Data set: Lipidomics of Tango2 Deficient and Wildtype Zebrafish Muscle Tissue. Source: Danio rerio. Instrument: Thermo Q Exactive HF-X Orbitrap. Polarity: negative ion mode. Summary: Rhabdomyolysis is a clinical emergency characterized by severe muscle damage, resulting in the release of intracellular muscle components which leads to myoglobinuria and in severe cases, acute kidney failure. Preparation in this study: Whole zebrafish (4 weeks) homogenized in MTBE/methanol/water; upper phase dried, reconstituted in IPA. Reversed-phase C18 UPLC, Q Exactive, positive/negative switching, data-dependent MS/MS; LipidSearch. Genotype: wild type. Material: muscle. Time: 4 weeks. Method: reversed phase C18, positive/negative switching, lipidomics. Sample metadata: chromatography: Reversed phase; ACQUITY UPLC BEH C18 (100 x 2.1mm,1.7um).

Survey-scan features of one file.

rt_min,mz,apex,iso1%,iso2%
2.65,864.5177,3.4e5,-,-
2.65,256.9553,2.6e5,-,-
2.65,545.2774,2.3e5,-,-
2.65,299.9191,2.2e5,-,-
2.65,201.8348,1.7e5,-,-
2.65,866.1210,1.5e5,-,-
2.67,263.8895,2.0e5,-,-
2.67,527.3200,1.6e5,-,-
2.69,215.8685,3.1e5,-,-
2.69,228.9693,2.5e5,-,-
2.69,669.0528,2.1e5,-,-
2.72,476.2790,1.3e6,24,-
2.72,863.5107,9.4e5,-,-
2.72,461.0035,2.9e5,-,-
2.72,405.0157,2.5e5,-,-
2.74,226.9713,2.0e5,-,-
2.74,612.0414,1.5e5,-,-
2.76,205.8397,5.2e5,-,-
2.76,261.8926,3.2e5,-,-
2.76,794.0751,2.8e5,-,-
2.76,248.9959,2.8e5,-,-
2.79,218.9304,6.3e5,-,-
2.79,590.3486,3.8e5,-,-
2.79,861.0565,3.6e5,-,-
2.79,530.3265,3.5e5,-,-
2.79,537.1009,2.2e5,-,-
2.79,464.3153,2.0e5,-,-
2.81,614.3481,7.7e5,51,-
2.81,427.0906,6.5e5,-,-
2.81,554.3266,6.1e5,-,-
2.81,526.3165,5.8e5,-,-
2.81,628.0452,5.6e5,-,-
2.81,624.1377,3.6e5,-,-
2.81,660.1154,2.8e5,-,-
2.81,217.8656,2.5e5,-,-
2.81,209.8337,1.5e5,-,-
2.83,337.2062,1.1e6,20,-
2.83,526.2951,6.4e5,-,-
2.83,466.2949,6.3e5,-,-
2.83,299.2593,4.1e5,-,-
2.83,356.9982,1.7e5,-,-
2.86,735.2995,6.0e5,64,-
2.86,626.0513,3.7e5,-,-
2.86,796.0864,2.5e5,-,-
2.86,813.0728,2.3e5,-,-
2.86,395.0114,1.6e5,-,-
2.86,591.3519,1.5e5,-,-
2.88,307.1951,3.3e5,-,-
2.88,1075.0758,2.9e5,-,-
2.88,491.0489,2.5e5,-,-
2.88,434.0269,2.4e5,-,-
2.91,509.2899,2.6e5,-,-
2.91,861.6270,2.2e5,-,-
2.91,599.0505,1.9e5,-,-
2.93,609.1458,5.0e5,-,-
2.93,429.0875,3.7e5,-,-
2.93,441.2533,2.1e5,-,-
2.93,332.9968,1.8e5,-,-
2.95,536.0971,6.8e5,-,-
2.95,538.0943,4.6e5,-,-
2.95,479.1202,4.5e5,-,-
2.95,552.3328,3.5e5,-,-
2.95,540.0920,2.0e5,-,-
2.98,862.5937,9.4e5,36,-
2.98,514.0936,5.4e5,-,-
2.98,492.3109,3.7e5,-,-
2.98,474.1250,1.9e5,-,-
3.00,863.5289,1.1e6,-,-
3.00,516.0912,2.8e5,-,-
3.00,527.2985,2.4e5,-,-
3.00,417.2114,2.3e5,-,-
3.02,486.1487,3.9e5,-,-
3.02,480.1138,3.9e5,-,-
3.02,483.2740,3.3e5,-,-
3.02,492.1106,2.8e5,-,-
3.02,351.2215,2.6e5,-,-
3.02,540.0385,2.5e5,-,-
3.02,680.0294,1.6e5,-,-
3.04,403.0909,8.8e5,-,-
3.04,512.0966,6.0e5,-,-
3.04,405.0875,4.3e5,-,-
3.04,822.0825,2.2e5,-,-
3.04,266.9867,2.2e5,-,-
3.04,297.1531,2.2e5,-,-
3.07,381.2324,8.9e5,-,-
3.07,638.1209,7.8e5,-,-
3.07,864.5228,3.2e5,-,-
3.07,645.1228,2.4e5,-,-
3.09,457.2518,7.5e5,49,-
3.11,660.2176,4.3e5,-,-
3.11,379.0007,2.0e5,-,-
3.13,608.1420,1.1e6,-,-
3.13,610.1386,8.8e5,36,-
3.13,646.1164,6.4e5,-,-
3.13,283.1106,4.3e5,-,-
3.13,464.3155,4.3e5,-,-
3.13,235.9261,3.1e5,-,-
3.13,438.0414,3.1e5,-,-
3.13,813.0723,2.7e5,-,-
3.13,436.0277,2.2e5,-,-
